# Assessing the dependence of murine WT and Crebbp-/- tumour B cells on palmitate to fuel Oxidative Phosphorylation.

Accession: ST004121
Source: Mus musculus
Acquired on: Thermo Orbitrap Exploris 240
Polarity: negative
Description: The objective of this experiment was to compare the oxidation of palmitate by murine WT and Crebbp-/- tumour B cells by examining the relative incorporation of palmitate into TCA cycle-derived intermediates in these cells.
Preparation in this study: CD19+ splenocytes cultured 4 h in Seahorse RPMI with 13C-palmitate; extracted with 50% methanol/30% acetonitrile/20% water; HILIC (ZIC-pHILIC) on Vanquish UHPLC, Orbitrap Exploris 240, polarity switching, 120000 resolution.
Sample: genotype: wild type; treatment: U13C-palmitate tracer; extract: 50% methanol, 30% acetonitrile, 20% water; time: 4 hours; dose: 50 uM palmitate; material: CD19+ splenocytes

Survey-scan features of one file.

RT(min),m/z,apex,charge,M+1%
2.51,298.156,4.6e4,-,-
2.51,81.047,4.2e4,-,-
2.51,252.139,4.1e4,-,-
2.51,127.051,3.8e4,-,-
2.52,91.022,4.8e5,-,-
2.52,209.013,3.9e5,-,-
2.52,133.077,1.8e5,-,-
2.52,198.954,1.7e5,-,-
2.52,293.176,1.3e5,-,-
2.52,239.112,1.3e5,-,-
2.52,162.982,1.2e5,-,-
2.52,197.958,4.7e4,-,-
2.52,367.285,3.9e4,-,-
2.52,339.171,3.9e4,-,-
2.54,267.109,1.8e5,-,-
2.54,106.041,1.4e5,-,-
2.54,189.092,4.8e4,-,-
2.54,311.223,4.1e4,-,-
2.54,243.124,3.7e4,-,-
2.54,313.165,3.6e4,-,-
2.55,115.030,4.8e5,1,9
2.55,339.200,3.1e5,-,-
2.55,269.103,2.5e5,1,15
2.55,325.156,2.0e5,1,21
2.55,871.655,1.7e5,1,53
2.55,194.119,1.3e5,-,-
2.55,314.140,8.5e4,-,-
2.55,795.668,7.7e4,-,-
2.55,221.155,7.4e4,-,-
2.55,246.057,7.1e4,-,-
2.55,332.065,6.9e4,-,-
2.55,273.076,5.6e4,-,-
2.55,84.991,4.7e4,-,-
2.55,347.150,4.3e4,-,-
2.55,268.979,4.0e4,-,-
2.55,195.997,3.7e4,-,-
2.55,764.524,3.5e4,-,-
2.55,182.072,3.4e4,-,-
2.55,793.543,3.4e4,-,-
2.57,873.670,3.2e5,1,52
2.57,328.155,2.5e5,1,20
2.57,265.148,2.1e5,-,-
2.57,342.135,1.8e5,-,-
2.57,152.072,1.4e5,-,-
2.57,421.227,1.1e5,-,-
2.57,80.012,7.8e4,-,-
2.57,779.614,5.4e4,-,-
2.57,149.072,5.4e4,-,-
2.57,283.192,4.9e4,-,-
2.57,255.087,4.9e4,-,-
2.57,253.086,4.7e4,-,-
2.57,312.145,4.6e4,-,-
2.57,339.254,4.5e4,-,-
2.57,868.571,4.5e4,-,-
2.57,854.591,4.0e4,-,-
2.58,239.140,6.0e5,-,-
2.58,311.169,5.9e5,1,21
2.58,325.184,5.6e5,1,22
2.58,386.182,5.1e5,1,25
2.58,763.561,4.1e5,1,50
2.58,171.012,3.6e5,-,-
2.58,154.087,3.1e5,-,-
2.58,112.986,3.1e5,-,-
2.58,214.135,2.0e5,-,-
2.58,182.989,1.6e5,-,-
2.58,79.957,1.6e5,-,-
2.58,167.054,1.2e5,-,-
2.58,418.187,1.0e5,-,-
2.58,213.113,9.8e4,-,-
2.58,473.283,7.8e4,-,-
2.58,188.952,6.7e4,-,-
2.58,138.988,5.0e4,-,-
2.58,225.044,4.4e4,-,-
2.58,99.028,3.6e4,-,-
2.58,492.346,3.5e4,-,-
2.60,115.004,6.2e5,-,-
2.60,179.989,3.1e5,-,-
2.60,297.153,2.1e5,-,-
2.60,351.145,1.8e5,-,-
2.60,165.021,1.5e5,-,-
2.60,307.166,1.4e5,-,-
2.60,219.114,1.3e5,-,-
2.60,317.139,1.1e5,-,-
2.60,166.051,1.1e5,-,-
2.60,235.121,9.9e4,-,-
2.60,261.113,9.6e4,-,-
2.60,210.114,9.2e4,-,-
2.60,153.992,7.4e4,-,-
2.60,497.167,5.9e4,-,-
2.60,169.060,5.8e4,-,-
2.60,118.993,4.0e4,-,-
2.60,196.098,3.9e4,-,-
2.60,209.082,3.9e4,-,-
2.61,242.176,5.9e5,-,-
2.61,437.267,5.7e5,1,25
2.61,241.072,5.3e5,-,-
2.61,154.041,5.0e5,1,13
2.61,227.093,4.8e5,-,-
2.61,297.134,4.1e5,-,-
2.61,225.077,3.9e5,-,-
2.61,254.103,3.5e5,-,-
2.61,661.387,3.4e5,-,-
2.61,223.061,3.0e5,-,-
2.61,464.315,2.7e5,-,-
2.61,248.080,2.2e5,-,-
2.61,193.051,2.2e5,-,-
2.61,542.346,1.7e5,-,-
2.61,211.098,1.7e5,-,-
2.61,239.093,1.7e5,-,-
2.61,223.109,1.5e5,-,-
2.61,461.160,1.3e5,-,-
2.61,690.422,1.1e5,-,-
2.61,210.077,1.1e5,-,-
2.61,298.130,1.1e5,-,-
2.61,385.150,9.4e4,-,-
2.61,163.077,8.5e4,-,-
2.61,241.108,8.1e4,-,-
2.61,196.062,6.5e4,-,-
2.61,207.114,5.5e4,-,-
2.61,283.119,5.4e4,-,-
2.61,195.066,5.3e4,-,-
2.63,209.045,6.4e5,-,-
2.63,224.093,6.0e5,-,-
2.63,452.278,5.8e5,-,-
2.63,135.045,5.5e5,-,-
2.63,436.283,5.3e5,-,-
2.63,129.056,5.2e5,-,-
2.63,199.061,4.7e5,-,-
2.63,99.045,4.6e5,-,-
2.63,121.041,4.4e5,-,-
2.63,213.077,4.2e5,-,-
2.63,260.129,4.0e5,-,-
2.63,173.046,3.9e5,-,-
2.63,201.077,3.9e5,-,-
2.63,113.061,3.8e5,-,-
2.63,205.051,3.3e5,-,-
2.63,243.087,3.3e5,-,-
2.63,103.999,2.9e5,-,-
2.63,181.070,2.8e5,-,-
2.63,215.092,2.8e5,-,-
2.63,181.087,2.8e5,-,-
2.63,187.061,2.8e5,-,-
2.63,435.252,2.7e5,-,-
2.63,211.061,2.7e5,-,-
2.63,141.092,2.7e5,-,-
2.63,197.155,2.7e5,-,-
2.63,185.046,2.6e5,-,-
2.63,169.087,2.6e5,-,-
2.63,197.082,2.5e5,-,-
2.63,170.082,2.5e5,-,-
2.63,231.087,2.4e5,-,-
2.63,599.320,2.3e5,-,-
2.63,165.056,2.3e5,-,-
2.63,241.144,2.3e5,-,-
2.63,155.071,2.3e5,-,-
2.63,173.082,2.2e5,-,-
2.63,168.067,2.2e5,-,-
2.63,344.150,2.2e5,-,-
2.63,226.929,2.2e5,-,-
2.63,199.134,2.1e5,-,-
2.63,159.066,2.0e5,-,-
2.63,187.134,2.0e5,-,-
2.63,127.076,2.0e5,-,-
2.63,140.072,1.9e5,-,-
2.63,183.102,1.8e5,-,-
2.63,182.046,1.8e5,-,-
2.63,326.125,1.6e5,-,-
2.63,201.113,1.6e5,-,-
2.63,94.030,1.6e5,-,-
2.63,317.124,1.5e5,-,-
2.63,167.071,1.4e5,-,-
2.63,165.058,1.3e5,-,-
2.63,229.072,1.3e5,-,-
2.63,180.034,1.3e5,-,-
2.63,127.040,1.3e5,-,-
2.63,181.051,1.2e5,-,-
2.63,225.113,1.2e5,-,-
2.63,243.160,1.2e5,-,-
2.63,145.051,1.2e5,-,-
2.63,122.025,1.2e5,-,-
2.63,191.071,1.1e5,-,-
2.63,221.082,1.1e5,-,-
2.63,163.040,1.1e5,-,-
2.63,270.098,1.1e5,-,-
2.63,177.056,1.1e5,-,-
2.63,168.030,1.1e5,-,-
2.63,111.045,1.1e5,-,-
2.63,229.145,1.0e5,-,-
2.63,222.041,9.8e4,-,-
2.63,215.129,9.6e4,-,-
2.63,212.093,9.6e4,-,-
2.63,229.108,9.5e4,-,-
2.63,155.108,9.3e4,-,-
2.63,240.088,8.5e4,-,-
2.63,330.171,8.5e4,-,-
2.63,358.130,8.3e4,-,-
2.63,164.035,8.0e4,-,-
2.63,162.031,7.8e4,-,-
2.63,228.205,7.6e4,-,-
2.63,169.051,7.5e4,-,-
2.63,130.023,6.8e4,-,-
2.63,151.040,6.7e4,-,-
2.64,205.064,4.3e5,-,-
2.64,133.992,3.0e5,-,-
2.64,481.750,2.6e5,-,-
2.64,476.266,2.2e5,-,-
2.64,470.254,1.5e5,-,-
2.64,187.098,1.5e5,-,-
2.64,136.991,1.5e5,-,-
2.64,600.242,1.4e5,-,-
2.64,156.067,1.3e5,-,-
2.64,166.994,8.6e4,-,-
2.64,282.995,8.3e4,-,-
2.64,125.024,7.9e4,-,-
2.64,210.012,7.1e4,-,-
2.64,160.015,5.5e4,-,-
2.64,244.985,5.3e4,-,-
2.64,82.042,4.3e4,-,-
2.64,154.051,4.1e4,-,-
2.66,483.258,2.2e5,-,-
2.66,605.258,2.0e5,-,-
2.66,468.740,1.3e5,-,-
2.66,166.058,1.0e5,-,-
2.66,127.051,3.7e4,-,-
2.67,372.126,2.4e5,1,19
2.67,79.957,7.9e4,-,-
2.67,490.281,7.0e4,-,-
2.67,223.075,5.1e4,-,-
2.67,454.317,5.0e4,-,-
2.67,497.744,4.9e4,-,-
2.69,357.047,1.5e5,-,-
2.69,178.054,6.7e4,-,-
2.69,394.108,4.5e4,-,-
2.69,141.029,3.6e4,-,-
2.71,76.988,6.9e4,-,-
2.71,340.107,3.7e4,-,-
2.71,279.233,3.2e4,-,-
2.72,211.010,4.7e4,-,-
2.72,420.170,4.0e4,-,-
2.72,213.012,3.3e4,-,-
2.74,166.049,6.8e4,-,-
2.74,278.107,4.5e4,-,-
2.75,133.051,4.8e4,-,-
2.75,195.997,3.6e4,-,-
2.75,141.021,3.4e4,-,-
2.75,299.044,3.3e4,-,-
2.77,166.050,6.2e4,-,-
2.77,169.054,3.2e4,-,-
2.80,378.146,1.2e5,-,-
2.81,79.957,1.0e5,-,-
2.81,166.066,3.9e4,-,-
2.84,166.050,6.8e4,-,-
2.84,179.056,3.5e4,-,-
2.86,426.286,7.9e4,1,30
2.86,88.012,3.9e4,-,-
2.88,170.046,4.0e4,-,-
2.89,106.041,3.6e5,-,-
2.89,83.025,1.3e5,-,-
2.89,109.041,1.2e5,-,-
2.89,166.051,6.3e4,-,-
2.89,91.030,4.4e4,-,-
2.89,105.046,3.8e4,-,-
2.91,159.030,3.6e4,-,-
2.91,443.150,3.6e4,-,-
2.92,207.066,5.1e4,-,-
2.92,162.031,3.2e4,-,-
2.94,74.025,1.3e5,-,-
2.94,165.021,9.6e4,-,-
2.94,134.061,6.6e4,-,-
2.94,429.191,4.7e4,-,-
2.94,332.065,3.9e4,-,-
2.95,79.957,9.5e4,-,-
2.97,224.028,4.3e4,-,-
2.97,610.212,3.8e4,-,-
2.97,349.161,3.4e4,-,-
2.98,136.068,3.9e4,-,-
3.00,110.976,6.5e4,-,-
3.00,207.050,3.3e4,-,-
3.02,159.066,3.2e5,-,-
3.02,257.240,3.3e4,-,-
3.03,356.101,3.8e4,-,-
3.05,168.024,1.6e5,-,-
3.05,165.058,1.2e5,-,-
3.08,312.011,7.6e4,-,-
3.08,357.094,3.2e4,-,-
3.14,134.047,7.4e4,-,-
3.14,80.012,5.0e4,-,-
3.16,166.021,1.3e5,-,-
3.17,79.957,1.4e5,-,-
3.17,339.983,1.2e5,-,-
3.17,355.061,1.1e5,-,-
3.17,588.194,7.5e4,-,-
3.17,170.020,3.7e4,-,-
3.17,227.992,3.5e4,-,-
3.19,377.106,3.2e5,1,14
3.19,356.029,6.1e4,-,-
3.19,106.981,4.3e4,-,-
3.19,82.954,4.0e4,-,-
3.19,167.015,3.4e4,-,-
3.20,188.000,1.6e5,-,-
3.20,74.025,1.4e5,-,-
3.20,167.017,6.7e4,-,-
3.20,417.960,3.6e4,-,-
3.20,610.176,3.4e4,-,-
3.22,73.030,5.3e5,-,-
3.27,141.021,4.0e4,-,-
3.28,106.041,1.5e5,-,-
3.28,76.988,3.4e4,-,-
3.33,196.028,4.9e4,-,-
3.36,181.051,2.0e5,1,12
3.39,92.025,3.4e4,-,-
3.41,166.050,7.6e4,-,-
3.41,160.062,4.0e4,-,-
3.42,220.936,5.5e4,-,-
3.42,262.145,3.6e4,-,-
3.45,79.957,1.0e5,-,-
3.45,566.186,3.2e4,-,-
3.48,195.906,4.7e4,-,-
3.50,154.947,6.6e4,-,-
3.51,172.958,3.5e5,-,-
3.51,116.035,5.5e4,-,-
3.51,244.119,4.0e4,-,-
3.53,106.041,1.5e5,-,-
3.53,681.097,3.5e4,-,-
3.55,843.344,4.0e4,-,-
3.55,411.090,3.4e4,-,-
3.56,343.063,1.1e5,-,-
3.56,199.038,7.6e4,-,-
3.56,430.993,3.8e4,-,-
3.56,174.955,3.3e4,-,-
3.62,156.964,1.8e5,-,-
3.62,74.025,1.3e5,-,-
3.62,165.058,1.2e5,-,-
3.62,173.958,4.4e4,-,-
3.64,166.057,1.6e5,-,-
3.64,76.988,6.3e4,-,-
3.64,166.061,5.9e4,-,-
3.64,172.000,3.3e4,-,-
3.65,164.072,2.2e5,-,-
3.72,243.062,3.4e4,-,-
3.73,306.058,4.6e4,-,-
3.73,123.056,3.3e4,-,-
3.76,444.199,2.2e5,1,25
3.76,291.024,4.1e4,-,-
3.78,106.041,3.2e5,-,-
3.78,91.040,1.6e5,-,-
3.78,91.030,6.2e4,-,-
3.78,339.927,5.2e4,-,-
3.78,695.252,5.0e4,-,-
3.78,462.120,4.6e4,-,-
3.79,273.076,6.3e5,1,8
3.79,146.966,2.3e5,-,-
3.79,484.164,1.1e5,-,-
3.79,313.931,8.9e4,-,-
3.79,236.005,3.8e4,-,-
3.79,300.120,3.3e4,-,-
3.81,251.032,2.1e5,-,-
3.81,189.004,5.6e4,-,-
3.81,209.949,4.6e4,-,-
3.81,301.023,3.7e4,-,-
3.84,235.954,2.0e5,-,-
3.86,161.009,4.3e4,-,-
3.87,106.041,1.7e5,-,-
3.89,322.069,5.1e4,-,-
3.90,74.025,1.2e5,-,-
3.93,141.021,3.5e4,-,-
3.93,360.071,3.3e4,-,-
3.97,237.086,8.8e4,-,-
3.98,152.002,1.8e5,-,-
3.98,126.905,1.7e5,-,-
4.00,74.025,1.1e5,-,-
4.00,238.091,5.0e4,-,-
4.03,237.088,1.5e5,-,-
4.03,427.103,5.9e4,-,-
4.03,630.130,4.3e4,-,-
4.04,497.172,1.3e5,1,20
4.04,708.260,4.6e4,-,-
4.04,515.030,3.9e4,-,-
4.06,259.073,3.6e5,1,10
4.06,426.135,1.9e5,1,19
4.06,619.302,6.3e4,-,-
4.06,419.042,4.6e4,-,-
4.06,437.053,4.2e4,-,-
4.07,475.190,1.8e5,1,20
4.07,659.267,1.6e5,1,29
4.07,489.034,8.9e4,-,-
4.07,681.249,6.3e4,-,-
4.07,299.066,6.3e4,-,-
4.07,470.161,6.1e4,-,-
4.07,417.155,4.8e4,-,-
4.07,299.092,4.7e4,-,-
4.07,238.089,4.4e4,-,-
4.09,76.988,6.3e4,-,-
4.09,870.355,4.6e4,-,-
4.12,165.058,1.2e5,-,-
4.12,166.051,6.3e4,-,-
4.15,415.183,4.7e4,-,-
4.15,90.042,3.2e4,-,-
4.17,106.041,2.4e5,-,-
4.17,83.025,9.5e4,-,-
